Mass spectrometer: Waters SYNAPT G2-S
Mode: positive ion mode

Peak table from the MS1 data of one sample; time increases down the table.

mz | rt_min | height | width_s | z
418.778 | 17.60 | 6.7e2 | 28 | -
334.827 | 17.60 | 3.1e2 | 77 | -
460.806 | 17.60 | 2.5e2 | 28 | -
476.768 | 17.60 | 1.9e2 | 31 | -
385.847 | 17.66 | 6.5e2 | 44 | -
387.804 | 17.66 | 3.4e2 | 64 | -
296.840 | 17.66 | 2.8e2 | 48 | -
468.792 | 17.66 | 2.7e2 | 39 | -
471.756 | 17.66 | 2.3e2 | 28 | -
556.715 | 17.66 | 2.2e2 | 56 | -
529.762 | 17.66 | 1.9e2 | 23 | -
424.894 | 17.74 | 3.0e2 | 123 | -
509.740 | 17.74 | 2.4e2 | 83 | -
537.777 | 17.74 | 2.2e2 | 39 | 2
389.813 | 17.80 | 4.2e2 | 75 | -
496.332 | 17.80 | 3.3e2 | 48 | -
354.866 | 17.80 | 2.9e2 | 24 | -
363.816 | 17.80 | 2.9e2 | 44 | -
330.842 | 17.80 | 2.4e2 | 23 | -
440.792 | 17.80 | 2.2e2 | 36 | -
532.763 | 17.80 | 2.0e2 | 56 | -
357.813 | 17.80 | 2.0e2 | 31 | -
403.806 | 17.85 | 3.6e2 | 49 | -
457.768 | 17.85 | 3.4e2 | 100 | -
475.808 | 17.85 | 3.4e2 | 84 | -
408.822 | 17.85 | 3.1e2 | 84 | -
296.903 | 17.85 | 2.8e2 | 48 | -
286.920 | 17.85 | 2.7e2 | 28 | -
269.908 | 17.85 | 2.5e2 | 28 | -
319.852 | 17.85 | 2.1e2 | 67 | -
362.921 | 17.93 | 4.1e2 | 59 | -
361.821 | 17.93 | 2.8e2 | 41 | -
297.837 | 17.93 | 2.6e2 | 39 | -
408.794 | 17.93 | 2.5e2 | 48 | -
419.769 | 17.93 | 2.1e2 | 31 | -
343.830 | 17.93 | 1.7e2 | 39 | -
441.795 | 17.93 | 1.4e2 | 24 | -
335.862 | 17.99 | 8.3e2 | 112 | -
295.832 | 17.99 | 3.7e2 | 31 | -
377.856 | 17.99 | 3.6e2 | 48 | -
370.834 | 17.99 | 3.4e2 | 36 | -
429.766 | 17.99 | 2.9e2 | 39 | -
430.908 | 17.99 | 2.4e2 | 99 | -
489.767 | 17.99 | 2.3e2 | 39 | -
362.792 | 17.99 | 1.9e2 | 52 | -
218.866 | 17.99 | 1.7e2 | 39 | -
552.746 | 18.07 | 4.9e2 | 141 | -
331.840 | 18.07 | 3.7e2 | 31 | -
435.786 | 18.07 | 3.5e2 | 24 | -
417.811 | 18.07 | 3.3e2 | 75 | -
459.802 | 18.07 | 3.1e2 | 16 | -
507.753 | 18.07 | 2.7e2 | 48 | -
473.829 | 18.07 | 2.5e2 | 39 | -
480.785 | 18.07 | 2.1e2 | 92 | -
418.877 | 18.07 | 2.0e2 | 52 | -
439.783 | 18.07 | 2.0e2 | 36 | -
414.766 | 18.07 | 1.6e2 | 31 | -
664.163 | 18.12 | 3.9e2 | 69 | -
552.755 | 18.12 | 3.1e2 | 33 | -
318.854 | 18.12 | 2.9e2 | 48 | -
316.867 | 18.12 | 2.1e2 | 23 | -
239.874 | 18.12 | 1.8e2 | 39 | -
348.817 | 18.12 | 1.6e2 | 64 | -
381.821 | 18.20 | 2.2e2 | 56 | -
405.833 | 18.20 | 1.8e2 | 28 | -
354.873 | 18.20 | 1.7e2 | 23 | -
363.861 | 18.26 | 5.3e2 | 67 | -
282.902 | 18.26 | 4.1e2 | 62 | -
275.890 | 18.26 | 3.2e2 | 72 | -
411.762 | 18.26 | 3.2e2 | 92 | -
323.835 | 18.26 | 3.1e2 | 39 | -
480.747 | 18.26 | 2.6e2 | 43 | -
374.817 | 18.26 | 1.8e2 | 71 | -
428.031 | 18.32 | 3.6e2 | 64 | -
363.819 | 18.32 | 3.4e2 | 54 | -
492.779 | 18.32 | 3.3e2 | 72 | -
396.796 | 18.32 | 3.1e2 | 52 | -
441.785 | 18.32 | 2.7e2 | 48 | -
310.871 | 18.32 | 2.4e2 | 72 | -
454.792 | 18.32 | 2.3e2 | 39 | -
432.777 | 18.32 | 2.1e2 | 33 | -
369.832 | 18.40 | 1.1e3 | 150 | -
295.836 | 18.40 | 4.8e2 | 62 | -
241.883 | 18.40 | 3.9e2 | 33 | -
375.850 | 18.40 | 3.8e2 | 67 | -
412.802 | 18.40 | 3.7e2 | 20 | -
385.809 | 18.40 | 3.6e2 | 43 | -
357.805 | 18.40 | 3.4e2 | 43 | -
462.776 | 18.40 | 3.0e2 | 123 | -
441.295 | 18.40 | 2.6e2 | 75 | -
397.790 | 18.40 | 2.6e2 | 39 | -
264.864 | 18.40 | 2.5e2 | 28 | -
341.828 | 18.40 | 2.4e2 | 24 | -
434.775 | 18.40 | 2.4e2 | 44 | -
349.818 | 18.40 | 2.3e2 | 21 | -
269.872 | 18.40 | 2.1e2 | 36 | -
401.769 | 18.40 | 2.0e2 | 39 | -
467.798 | 18.40 | 1.9e2 | 43 | -
399.800 | 18.45 | 8.8e2 | 304 | -
447.809 | 18.45 | 5.2e2 | 202 | -
